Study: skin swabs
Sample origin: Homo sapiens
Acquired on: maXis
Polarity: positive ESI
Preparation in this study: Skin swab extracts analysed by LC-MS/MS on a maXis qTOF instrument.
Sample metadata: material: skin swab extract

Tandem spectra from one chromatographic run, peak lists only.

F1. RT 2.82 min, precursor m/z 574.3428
167.076(22);192.104(22);220.160(39);248.149(67);276.145(24);292.177(71);293.177(24);352.270(21);380.232(23);424.258(44);432.257(21);460.121(21);491.921(22);574.341(100)

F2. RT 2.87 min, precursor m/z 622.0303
180.076(5);268.931(6);331.956(7);413.973(7);540.011(14);558.765(5);569.311(9);600.314(7);618.359(12);619.371(12);619.710(6);620.366(5);620.417(6);622.028(100)

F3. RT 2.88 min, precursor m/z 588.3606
133.088(62);177.116(30);201.128(30);306.189(60);350.211(30);394.247(60);405.349(31);439.251(31);547.330(69);562.080(31);574.345(35);585.296(100);586.295(67);588.361(41)

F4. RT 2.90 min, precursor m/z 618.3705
110.072(15);229.121(18);248.145(18);292.188(14);380.232(48);424.251(24);468.283(25);571.828(14);574.340(14);574.390(16);575.621(14);615.882(14);616.326(14);618.368(100)

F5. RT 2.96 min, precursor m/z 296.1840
89.061(100);132.074(17);133.087(49);139.052(15);155.098(27);175.094(19);177.109(77);221.145(23);221.222(16);251.190(26);258.167(15);260.103(18);283.157(12);294.152(18)

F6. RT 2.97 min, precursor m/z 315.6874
89.060(59);133.087(70);134.088(75);143.091(63);152.069(54);173.078(59);182.005(100);189.049(77);214.112(99);235.210(76);249.118(58);298.211(58);307.178(86);307.674(69)

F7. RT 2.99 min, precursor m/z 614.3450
157.087(57);239.176(51);317.068(100);318.069(58);321.272(54);343.189(56);350.175(53);435.239(51);443.249(55);549.410(54);564.893(53);567.421(54);611.592(54);612.302(56)

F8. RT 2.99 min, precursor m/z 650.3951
121.072(8);177.110(9);187.123(6);222.124(8);234.132(7);298.137(7);299.173(8);369.271(6);457.733(7);458.681(7);470.756(9);593.482(9);598.815(7);650.399(100)

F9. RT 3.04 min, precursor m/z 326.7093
89.057(74);133.084(100);137.097(29);161.120(22);210.126(24);219.124(21);231.139(28);265.169(26);283.172(36);309.185(26);318.188(26);318.690(25);325.164(35);325.203(21)

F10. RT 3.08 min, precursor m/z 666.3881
103.035(49);157.079(18);191.090(21);262.930(18);332.154(23);464.281(21);559.709(21);590.804(20);612.714(21);622.024(45);622.052(40);649.364(23);661.565(20);666.386(100)

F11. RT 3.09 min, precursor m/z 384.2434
89.063(48);133.084(40);177.118(69);214.081(38);221.140(53);241.156(46);292.174(58);293.175(58);336.163(38);336.205(58);354.225(40);357.160(52);376.977(61);384.238(100)

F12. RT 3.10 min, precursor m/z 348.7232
89.060(94);103.037(28);121.040(40);133.088(66);166.086(42);171.115(25);177.113(32);188.126(34);221.138(100);264.044(26);329.170(26);340.215(57);341.202(27);347.198(36)

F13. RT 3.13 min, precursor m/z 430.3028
86.093(42);103.075(57);132.106(35);133.085(40);188.136(41);225.019(100);241.138(35);243.028(46);259.038(35);261.042(56);411.231(39);413.281(74);428.231(44);430.304(91)

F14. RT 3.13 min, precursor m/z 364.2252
89.060(100);124.078(46);131.077(21);133.085(19);143.109(22);155.109(24);177.114(63);183.118(20);207.118(18);214.130(19);271.102(22);331.159(20);348.198(19);362.222(19)

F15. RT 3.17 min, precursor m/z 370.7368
89.060(91);101.056(14);102.065(35);103.040(15);133.086(100);159.123(22);177.113(57);181.078(14);199.125(27);206.137(15);322.092(13);359.243(16);362.216(14);369.087(15)

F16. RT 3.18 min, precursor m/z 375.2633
102.068(100);115.069(72);116.106(47);143.103(41);160.132(57);161.091(45);180.107(52);276.176(43);283.098(60);309.213(47);341.129(61);359.177(35);363.110(40);373.161(44)

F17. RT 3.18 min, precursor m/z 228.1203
119.081(20);145.928(17);163.076(16);181.120(15);183.117(16);228.119(100)

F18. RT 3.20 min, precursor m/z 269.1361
158.001(6);163.107(7);209.118(7);227.025(8);235.063(8);245.051(9);251.040(13);253.165(7);259.137(8);267.131(9);267.161(9);269.138(100)

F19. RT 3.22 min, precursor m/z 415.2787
89.070(67);100.072(81);123.078(64);160.010(65);205.055(72);224.062(72);227.178(96);241.160(80);251.098(84);356.091(65);378.195(84);380.205(89);397.241(86);413.209(100)

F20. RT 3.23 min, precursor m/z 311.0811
98.104(7);153.080(7);153.161(7);170.056(11);171.062(5);218.024(30);219.037(6);237.077(5);249.122(6);291.127(17);291.203(5);292.133(14);309.149(13);311.081(100)

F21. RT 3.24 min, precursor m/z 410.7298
87.041(6);113.058(7);133.090(6);155.096(6);177.110(8);221.140(5);226.104(5);233.072(7);243.118(7);319.130(5);399.740(9);402.214(10);409.144(100);409.202(9)

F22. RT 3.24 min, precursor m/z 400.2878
103.036(23);124.103(21);147.101(22);169.123(21);173.082(22);191.109(28);213.151(21);221.139(21);229.160(25);239.141(21);347.710(19);361.189(21);381.203(21);383.266(100)

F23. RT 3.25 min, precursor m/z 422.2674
89.059(78);133.086(87);134.092(15);166.089(14);177.112(58);199.125(26);221.139(44);327.201(25);353.216(17);384.238(28);406.252(100);406.751(37);414.763(74);415.256(64)

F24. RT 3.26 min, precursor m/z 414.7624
87.047(8);89.061(47);117.060(10);131.070(9);133.086(100);161.085(8);175.094(6);177.114(29);221.136(12);243.151(11);317.708(6);349.178(6);363.227(7);406.753(16)

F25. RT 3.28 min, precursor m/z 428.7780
86.094(43);98.986(40);128.068(43);133.092(100);140.069(39);207.063(37);265.169(48);283.178(41);336.118(49);338.716(48);351.188(37);383.257(50);421.755(81);426.239(41)

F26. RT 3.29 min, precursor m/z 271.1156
99.045(11);130.087(6);143.112(10);193.091(7);195.096(10);209.150(6);212.167(8);225.106(6);234.129(7);237.112(9);241.094(7);244.032(6);255.170(14);271.115(100)

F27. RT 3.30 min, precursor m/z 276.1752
115.077(25);146.120(20);187.148(26);188.128(98);189.121(26);230.013(21);231.177(25);232.183(100);238.166(20);256.172(24);258.169(40);259.131(35);261.124(21);276.176(82)

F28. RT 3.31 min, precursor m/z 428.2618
89.060(100);103.042(14);103.077(9);133.085(80);133.138(12);147.102(14);155.100(31);177.115(75);178.115(12);205.144(14);219.126(10);221.141(33);243.148(21);340.714(10)

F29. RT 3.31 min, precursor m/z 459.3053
117.093(32);133.088(100);140.903(30);141.087(35);163.074(29);166.090(27);206.993(34);213.113(38);219.045(29);221.137(43);225.161(30);249.164(28);253.102(30);320.259(28)

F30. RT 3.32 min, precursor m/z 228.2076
95.046(36);149.061(100);165.105(36);183.147(82);183.219(21);184.152(25);211.107(16)

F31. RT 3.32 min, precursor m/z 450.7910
89.062(14);133.089(11);177.111(8);188.104(9);193.050(27);194.049(6);232.126(6);237.068(8);240.117(6);265.162(8);326.130(8);432.188(7);433.202(6);449.272(100)

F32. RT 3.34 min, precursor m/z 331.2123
143.111(5);149.043(7);172.122(7);198.152(6);223.171(8);243.157(12);266.151(5);270.156(6);297.211(7);311.253(6);329.136(6);329.167(8);329.197(8);331.212(100)

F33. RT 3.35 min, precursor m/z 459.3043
89.060(46);124.079(8);133.085(100);134.089(13);177.113(50);178.116(8);199.126(13);221.139(27);265.162(14);283.175(10);450.278(8);450.785(15);457.235(18);457.739(8)

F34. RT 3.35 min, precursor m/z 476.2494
133.067(49);133.086(100);135.115(41);160.046(48);181.051(36);228.122(61);248.154(37);270.108(42);376.164(53);381.120(50);446.191(38);459.154(43);469.235(43);473.254(57)

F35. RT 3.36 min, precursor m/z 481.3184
96.057(37);129.099(36);133.071(39);133.087(94);149.127(35);175.094(56);221.138(46);226.228(47);228.121(49);239.152(35);249.178(35);277.115(40);472.807(100);479.235(35)

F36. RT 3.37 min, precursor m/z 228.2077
107.082(49);135.115(30);165.054(44);169.087(42);181.127(36);193.120(58);200.130(39);209.118(100)

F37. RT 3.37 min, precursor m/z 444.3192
89.059(25);133.087(49);193.043(17);206.110(17);211.062(22);220.160(17);228.121(20);272.158(17);273.094(16);352.237(16);427.164(16);427.288(100);442.307(16);444.313(45)

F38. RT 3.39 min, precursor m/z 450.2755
89.057(23);121.085(28);133.087(84);149.004(28);177.113(38);193.033(41);193.052(27);219.120(25);263.131(30);302.093(22);361.209(22);377.242(26);414.186(25);450.274(100)

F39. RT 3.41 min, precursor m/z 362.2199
83.088(47);106.070(35);186.124(34);188.128(100);189.134(32);215.126(40);254.155(28);263.200(26);285.142(29);324.220(37);342.236(26);343.108(28);343.140(28);344.213(41)

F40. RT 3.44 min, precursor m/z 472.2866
87.044(51);89.056(35);133.087(100);147.100(33);175.129(33);177.115(59);188.129(36);191.128(30);230.152(31);237.073(53);239.106(28);276.172(43);311.178(27);313.179(30)

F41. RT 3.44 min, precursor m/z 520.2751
89.059(31);133.086(100);178.005(33);181.061(29);333.077(34);335.070(37);404.680(34);472.802(32);473.335(32);499.275(28);513.267(32);515.933(35);517.288(49);520.276(77)

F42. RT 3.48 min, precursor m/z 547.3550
89.057(30);111.080(34);133.086(64);177.108(52);210.131(41);226.084(29);265.166(33);309.217(39);331.719(33);414.708(35);429.260(41);527.994(31);538.782(30);547.355(100)

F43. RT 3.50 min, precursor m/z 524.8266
89.064(34);103.039(36);129.101(25);133.086(100);156.100(23);177.110(61);179.128(26);181.096(20);221.143(63);237.121(28);243.155(23);265.155(22);377.222(21);508.595(23)

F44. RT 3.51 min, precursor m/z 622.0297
133.086(5);269.952(5);270.072(5);285.946(5);288.929(5);331.952(8);413.984(6);455.986(5);461.072(5);540.008(9);563.984(6);612.822(5);619.035(10);622.028(100)

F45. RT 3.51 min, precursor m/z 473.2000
84.084(14);111.083(14);120.081(20);174.015(18);191.110(12);199.072(20);230.138(14);272.053(12);307.177(14);319.190(18);327.214(18);369.206(13);411.224(17);473.206(100)

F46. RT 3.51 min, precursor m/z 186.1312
84.055(25);114.954(26);127.094(35);145.104(41);146.102(6);163.114(100);164.119(32);168.101(33);169.119(34)

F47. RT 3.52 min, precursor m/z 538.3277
89.060(27);102.066(22);103.042(12);130.047(11);133.085(100);134.090(24);175.100(21);177.111(24);199.124(12);221.136(13);325.129(23);488.317(15);535.288(10);538.326(13)

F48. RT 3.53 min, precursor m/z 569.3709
87.035(26);89.060(45);133.087(100);177.116(46);252.162(25);284.220(29);317.705(26);453.235(30);535.601(31);552.924(25);561.352(29);567.303(76);567.792(38);569.363(79)

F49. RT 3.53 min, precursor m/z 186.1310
93.068(15);99.063(18);121.093(26);127.091(34);139.111(89);140.160(6);145.101(100);163.114(89);167.111(10);168.119(21);169.119(15);182.128(15)

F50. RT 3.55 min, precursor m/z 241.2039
120.087(47);123.117(49);166.137(47);178.129(38);179.152(13);179.848(23);203.143(41);223.133(29);241.202(100)

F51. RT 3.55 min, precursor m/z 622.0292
170.074(6);222.980(6);270.924(6);290.116(6);318.172(6);331.948(9);358.210(8);455.985(7);540.003(19);555.763(6);604.402(5);620.415(10);620.445(8);622.030(100)

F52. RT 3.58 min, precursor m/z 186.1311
84.957(25);93.071(33);102.057(26);102.088(9);121.070(36);142.988(19);145.105(41);145.132(28);163.120(62);168.109(31);168.978(29);169.117(37);179.958(24);186.130(100)

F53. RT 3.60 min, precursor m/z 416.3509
91.065(12);131.077(11);133.086(23);134.089(18);137.069(15);177.111(30);221.146(14);227.193(19);243.100(12);288.942(13);313.208(12);391.259(12);405.901(13);416.351(100)

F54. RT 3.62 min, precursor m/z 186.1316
114.088(9);117.979(11);127.092(13);130.120(9);141.992(9);145.104(61);163.119(28);181.121(7);186.130(100)

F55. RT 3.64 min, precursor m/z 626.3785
89.061(13);103.041(14);133.086(100);155.099(28);177.110(54);193.048(15);199.129(13);221.140(26);265.164(23);283.182(14);353.218(25);396.259(10);621.327(10);626.376(12)

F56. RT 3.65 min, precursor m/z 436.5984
89.060(49);133.087(56);145.100(16);155.096(18);166.095(17);175.076(16);177.112(100);221.136(67);221.189(15);260.159(16);267.176(16);287.103(22);365.210(15);428.276(22)

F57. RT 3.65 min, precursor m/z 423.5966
89.063(100);102.067(25);117.091(28);133.082(99);146.096(23);168.103(22);177.113(86);188.145(22);206.133(23);213.065(23);215.131(28);309.189(23);319.365(21);379.276(22)

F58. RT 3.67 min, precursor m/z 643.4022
133.088(89);177.114(100);212.095(39);265.161(62);298.192(42);326.196(38);340.203(46);478.775(37);491.916(45);498.244(36);528.782(44);582.600(36);635.412(39);643.405(71)

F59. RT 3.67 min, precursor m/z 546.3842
89.063(12);90.060(17);147.104(11);177.113(14);178.114(11);191.131(18);205.150(11);382.177(11);395.256(20);433.191(10);467.244(11);529.368(58);530.371(14);546.381(100)

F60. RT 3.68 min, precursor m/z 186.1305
127.091(19);138.895(4);144.042(4);145.101(27);161.967(14);163.113(100);168.105(23);169.976(16);181.947(10);186.133(55)
